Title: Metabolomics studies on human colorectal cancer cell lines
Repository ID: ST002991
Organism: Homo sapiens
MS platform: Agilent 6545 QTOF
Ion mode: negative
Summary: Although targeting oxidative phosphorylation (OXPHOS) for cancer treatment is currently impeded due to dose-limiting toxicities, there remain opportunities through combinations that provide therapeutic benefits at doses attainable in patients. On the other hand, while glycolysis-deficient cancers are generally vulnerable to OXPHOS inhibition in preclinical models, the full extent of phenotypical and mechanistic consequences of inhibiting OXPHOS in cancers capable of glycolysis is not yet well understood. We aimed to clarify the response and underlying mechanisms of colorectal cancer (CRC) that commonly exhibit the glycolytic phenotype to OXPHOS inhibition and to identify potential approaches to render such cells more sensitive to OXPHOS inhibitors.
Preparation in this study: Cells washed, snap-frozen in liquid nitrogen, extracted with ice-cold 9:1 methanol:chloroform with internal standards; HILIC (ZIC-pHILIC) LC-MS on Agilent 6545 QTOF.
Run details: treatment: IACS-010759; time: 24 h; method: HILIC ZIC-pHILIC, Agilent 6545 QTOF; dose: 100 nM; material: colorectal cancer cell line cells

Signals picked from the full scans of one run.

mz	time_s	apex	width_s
471.966	573	2.4e3	21
96.978	573	2.2e3	57
344.051	574	3.0e3	11
408.060	575	2.7e3	3
406.061	576	5.5e3	15
444.997	576	4.2e3	22
394.998	577	4.4e3	15
247.454	577	3.3e3	12
164.019	578	6.5e3	7
406.038	578	1.1e4	18
405.041	578	2.6e3	21
189.031	580	2.5e3	9
407.044	582	2.5e3	14
1004.955	584	2.9e3	22
164.019	584	4.6e3	13
1005.000	584	2.7e3	22
444.994	586	4.2e3	4
190.894	586	4.0e3	15
112.028	586	3.3e3	118
120.053	586	5.8e3	16
1005.955	586	5.1e3	32
188.898	586	4.6e3	19
1004.978	586	2.5e3	7
326.037	587	2.7e3	3
256.938	588	3.1e3	31
188.914	588	2.7e3	16
238.129	588	2.4e3	7
560.900	588	7.5e3	22
406.061	590	2.9e3	5
167.932	590	2.5e3	24
164.033	590	2.2e3	12
334.896	591	3.0e3	34
108.020	592	2.2e3	184
258.939	592	4.2e3	14
380.904	592	2.3e3	150
544.993	593	3.0e3	4
471.966	593	2.5e3	28
256.919	594	5.8e3	31
130.051	595	8.8e3	30
130.065	596	4.3e3	28
560.900	597	7.6e3	20
352.098	598	5.4e3	4
336.897	600	4.1e3	76
435.106	601	8.7e3	16
418.098	601	4.7e3	16
166.033	601	6.2e3	22
189.036	601	2.3e3	7
544.993	602	3.1e3	7
603.988	602	2.5e3	5
295.002	603	3.2e3	55
120.053	604	5.1e3	14
1005.009	604	2.5e3	470
434.123	605	2.5e3	18
166.070	605	2.7e3	43
139.999	605	2.2e3	60
164.036	606	2.4e3	11
258.940	607	3.8e3	48
182.070	607	2.3e3	22
227.092	609	2.3e3	31
381.001	609	2.3e3	68
283.283	609	2.2e3	13
231.004	610	5.7e3	252
247.455	610	3.1e3	5
216.088	611	3.4e3	32
79.958	611	2.7e3	35
562.900	611	3.7e3	9
190.088	612	7.8e3	29
135.045	612	2.7e3	30
436.111	613	3.0e3	7
197.958	613	2.2e3	48
138.019	613	2.5e3	16
144.062	613	2.3e3	80
444.996	615	4.3e3	24
373.083	615	3.8e3	143
603.986	615	2.4e3	7
120.053	617	4.9e3	7
744.953	617	2.7e3	172
112.051	617	2.5e3	16
418.099	619	5.2e3	14
172.061	619	4.0e3	26
281.003	619	5.1e3	110
180.033	620	3.2e3	50
189.033	621	3.4e3	24
138.001	621	2.3e3	13
262.988	621	2.2e3	189
344.063	622	2.3e3	30
196.028	623	2.8e3	25
326.051	623	2.4e3	53
326.187	623	2.4e3	66
394.998	624	5.0e3	51
544.992	624	3.3e3	8
372.098	624	2.5e3	72
173.109	624	4.6e3	28
172.077	624	2.4e3	28
250.975	624	2.4e3	6
416.112	626	5.3e3	32
298.913	626	3.0e3	74
320.895	627	2.9e3	65
293.196	628	2.6e3	145
436.087	628	6.4e3	69
560.900	629	7.3e3	7
120.053	629	6.0e3	8
353.079	630	5.0e3	54
238.127	630	3.8e3	43
253.017	630	2.7e3	39
173.093	630	9.0e3	28
435.106	631	1.1e4	8
603.988	631	2.6e3	21
353.100	631	2.6e3	45
251.037	631	2.2e3	7
339.200	632	5.0e3	48
173.957	632	2.3e3	83
312.171	633	2.3e3	41
138.001	634	2.6e3	24
352.098	634	1.0e4	11
344.063	636	2.7e3	32
339.221	636	2.5e3	5
347.103	638	2.5e3	41
250.977	639	2.2e3	39
344.041	640	4.7e3	55
164.035	640	3.8e3	53
494.995	640	3.4e3	11
111.018	640	2.4e3	27
416.112	641	4.8e3	45
331.001	641	2.8e3	53
253.019	641	2.5e3	6
295.004	642	2.8e3	14
253.017	642	2.5e3	21
281.002	642	4.8e3	138
161.064	642	3.2e3	28
544.992	643	2.9e3	8
411.089	644	2.4e3	54
74.036	645	2.3e3	24
74.025	646	4.8e3	22
116.035	647	5.5e3	24
116.048	647	2.7e3	28
394.998	649	4.8e3	7
326.031	649	4.4e3	76
391.092	649	2.7e3	48
94.005	649	2.2e3	32
98.025	651	3.9e3	24
199.037	651	3.8e3	21
203.103	651	2.9e3	30
248.054	652	2.2e3	9
199.056	653	2.3e3	19
258.078	653	2.8e3	17
287.989	655	3.2e3	27
193.014	657	4.2e3	24
338.058	657	6.5e3	29
120.053	657	5.9e3	10
87.009	657	2.4e3	41
192.998	658	9.0e3	26
269.998	658	3.1e3	24
139.016	658	2.6e3	11
103.055	658	2.6e3	21
289.005	659	6.0e3	17
394.998	659	5.3e3	68
114.024	659	5.1e3	22
271.976	659	3.0e3	26
310.029	659	2.4e3	26
269.979	659	5.0e3	24
494.994	659	4.0e3	4
270.035	659	2.5e3	28
594.989	659	2.3e3	11
339.038	660	2.9e3	25
133.031	660	2.8e3	18
239.158	661	4.5e3	79
211.008	661	3.1e3	18
115.034	661	1.0e4	21
204.081	661	3.3e3	14
114.037	661	2.8e3	23
272.980	661	2.4e3	31
270.995	662	8.4e3	26
91.029	662	2.5e3	25
276.085	662	2.3e3	22
288.986	663	1.0e4	28
418.098	663	4.4e3	7
331.001	663	3.0e3	13
293.196	663	2.4e3	24
204.064	663	6.7e3	26
166.071	663	4.6e3	107
147.045	664	1.1e4	24
445.981	664	2.9e3	24
192.002	664	2.9e3	20
391.121	664	2.5e3	32
221.012	665	6.6e3	8
217.102	665	3.8e3	10
221.030	665	3.1e3	7
147.060	665	5.5e3	24
248.053	666	2.3e3	8
191.017	667	2.3e3	62
204.082	667	2.7e3	12
283.283	668	2.5e3	115
133.992	670	2.2e3	80
189.076	672	4.7e3	22
326.031	672	3.8e3	39
226.083	672	3.4e3	18
189.094	674	2.4e3	26
138.000	674	2.5e3	34
352.097	675	6.9e3	68
102.056	675	2.6e3	20
435.106	676	8.0e3	40
560.900	678	7.1e3	13
353.082	678	2.9e3	7
174.077	678	4.0e3	22
494.994	682	3.4e3	7
436.109	682	2.4e3	5
320.898	682	2.2e3	5
313.930	684	3.5e3	32
120.053	685	5.0e3	9
326.051	685	2.6e3	16
213.015	687	2.4e3	7
146.966	688	7.4e3	32
139.015	690	2.2e3	53
416.112	693	3.1e3	14
146.980	693	3.4e3	34
235.972	693	3.1e3	78
152.002	693	2.7e3	26
325.203	693	2.2e3	5
220.937	695	2.3e3	28
560.901	696	6.7e3	9
247.456	696	2.7e3	8
228.931	696	2.2e3	116
295.002	700	3.0e3	48
189.038	701	2.3e3	13
95.992	702	2.2e3	49
120.053	703	5.4e3	13
218.104	703	3.6e3	19
373.084	704	3.5e3	9
161.045	705	6.9e3	22
435.106	705	4.9e3	15
283.163	705	3.9e3	17
280.078	705	2.8e3	8
303.109	705	2.2e3	19
215.065	707	2.9e3	18
594.990	707	2.2e3	9
131.105	707	7.7e3	22
161.061	707	3.8e3	22
189.076	707	2.8e3	22
281.132	709	4.4e3	22
373.087	709	2.7e3	4
238.127	709	3.6e3	34
112.029	709	2.7e3	5
281.111	710	8.3e3	24
135.104	710	2.7e3	22
213.013	711	9.1e3	24
311.188	711	2.5e3	14
84.009	711	2.2e3	32
111.032	711	9.0e3	23
133.050	711	2.5e3	18
195.005	712	2.2e3	37
156.011	712	2.2e3	20
252.035	713	2.2e3	4
150.032	713	5.5e3	26
257.077	713	4.9e3	18
409.945	713	2.5e3	27
279.079	714	1.1e4	20
176.056	714	6.9e3	18
176.072	714	3.9e3	19
280.073	714	3.1e3	11
373.084	714	2.9e3	27
257.097	714	2.8e3	20
212.017	714	2.5e3	22
155.024	715	1.0e4	25
130.053	715	4.0e3	19
488.962	715	2.7e3	195
138.000	715	2.4e3	6
388.969	715	2.3e3	34
120.053	716	5.9e3	17
301.042	716	2.2e3	19
444.996	717	3.9e3	5
224.022	719	2.8e3	30
255.981	719	2.5e3	22
138.019	719	2.2e3	23
158.119	719	2.2e3	16
160.098	720	2.7e3	16
61.003	720	6.2e3	26
303.022	720	3.1e3	13
304.001	721	3.3e3	24
295.002	721	3.2e3	24
208.045	721	3.1e3	18
144.976	721	2.9e3	16
416.112	722	3.8e3	18
202.108	722	2.3e3	18
208.028	724	5.7e3	23
1049.035	724	3.2e3	28
131.024	724	2.2e3	10
331.001	724	3.0e3	61
379.976	724	2.3e3	30
494.993	725	3.6e3	16
379.931	725	2.3e3	58
131.009	726	5.0e3	22
96.978	726	3.8e3	78
247.456	726	2.6e3	6
544.992	727	3.2e3	33
326.032	728	4.0e3	32
416.112	728	3.9e3	7
191.019	728	2.9e3	9
325.204	728	2.2e3	18
326.051	730	2.6e3	27
173.076	730	3.8e3	24
112.028	730	2.3e3	76
173.056	731	6.9e3	20
120.053	731	5.6e3	13
560.899	732	7.2e3	22
435.106	732	5.3e3	25
344.040	732	2.2e3	28
138.000	734	2.7e3	6
147.029	735	2.7e3	49
188.092	736	2.6e3	27
189.035	737	3.6e3	18
311.188	737	2.8e3	140
320.895	737	2.2e3	29
326.036	738	3.9e3	3
169.098	738	3.5e3	43
560.900	739	7.0e3	6
280.903	739	3.1e3	51
298.913	739	2.9e3	54
304.052	740	5.6e3	28
96.979	741	4.2e3	28
373.104	741	2.2e3	20
174.957	742	2.6e3	19
304.072	743	2.7e3	21
295.003	743	2.5e3	7
144.045	743	5.0e3	36
247.166	744	2.5e3	18
220.936	744	2.3e3	99
187.041	745	1.1e4	5
144.030	746	4.8e3	22
189.037	746	3.6e3	13
126.020	746	3.5e3	18
283.163	747	5.5e3	22
189.032	747	3.4e3	13
170.097	747	2.4e3	24
444.996	748	4.1e3	25
116.070	748	4.1e3	15
170.080	748	3.6e3	28
209.041	748	2.3e3	11
72.046	749	9.4e3	22
131.104	749	8.0e3	23
154.037	749	4.1e3	197
438.965	749	2.5e3	202
231.023	750	5.9e3	4
104.048	750	5.3e3	22
397.987	750	2.5e3	30
139.015	750	2.2e3	22
72.056	751	5.3e3	20
178.072	751	2.6e3	19
215.065	751	2.3e3	24
98.037	751	1.1e4	21
394.998	751	5.0e3	57
84.057	752	8.3e3	19
138.019	752	2.8e3	26
494.994	753	3.5e3	4
173.098	753	2.5e3	22
104.035	754	1.0e4	20
416.111	754	3.6e3	18
321.012	754	3.1e3	29
373.083	755	3.1e3	35
283.183	755	2.6e3	18
320.031	755	6.8e3	26
231.042	755	2.4e3	23
176.002	757	2.3e3	26
444.996	758	3.9e3	11
168.044	758	2.4e3	22
231.021	759	4.9e3	21
168.028	759	4.6e3	19
418.098	759	4.2e3	7
326.051	759	2.3e3	7
173.082	762	5.2e3	25
239.158	762	3.7e3	172
301.120	762	3.0e3	13
154.053	762	2.2e3	143
247.457	764	2.6e3	7
331.000	765	2.9e3	6
342.025	765	2.7e3	122
187.061	766	5.1e3	17
189.041	767	7.6e3	20
435.108	767	4.9e3	6
560.899	768	7.6e3	26
562.899	768	4.0e3	8
319.098	769	5.1e3	18
187.077	769	2.7e3	9
324.008	770	3.0e3	20
124.991	771	9.7e3	20
125.005	771	4.8e3	20
116.928	771	2.6e3	13
150.041	772	5.3e3	18
113.060	772	1.1e4	36
319.076	773	1.0e4	17
149.047	774	7.4e3	21
188.052	774	4.8e3	31
189.080	774	4.2e3	9
149.061	774	3.8e3	20
444.997	774	3.3e3	13
139.014	774	2.3e3	25
188.035	775	8.8e3	32
352.098	775	6.9e3	9
120.053	775	5.9e3	32
258.941	775	3.4e3	199
